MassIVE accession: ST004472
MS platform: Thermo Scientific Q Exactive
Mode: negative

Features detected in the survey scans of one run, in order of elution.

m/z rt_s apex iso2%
121.021 912 1.5e5 -
480.968 912 1.3e5 -
324.083 912 1.2e5 -
342.895 912 3.4e5 -
508.963 912 2.3e5 -
183.013 912 1.7e5 -
303.033 912 1.7e5 -
160.962 912 1.6e5 -
74.024 912 1.2e5 -
201.020 913 6.4e5 -
368.976 913 4.9e5 -
137.027 913 3.1e5 -
101.006 913 2.5e5 -
426.960 913 2.1e5 -
247.984 913 1.7e5 -
136.051 913 1.5e5 -
228.118 913 1.2e5 -
197.048 913 6.0e5 -
265.074 913 4.6e5 -
117.001 913 2.0e5 -
344.958 913 1.4e5 -
316.059 913 1.3e5 -
716.933 913 1.2e5 -
235.181 913 1.5e5 -
217.011 913 1.2e5 -
180.037 914 7.6e5 -
158.989 914 4.3e5 -
97.000 914 3.3e5 -
215.015 914 3.2e5 -
76.970 914 2.7e5 -
149.055 914 2.4e5 -
157.994 914 2.1e5 -
118.051 914 2.0e5 -
185.076 914 1.4e5 -
236.065 914 6.7e5 -
484.919 914 3.1e5 -
166.983 914 3.1e5 -
101.006 914 2.5e5 -
267.090 914 2.4e5 -
281.052 914 1.6e5 -
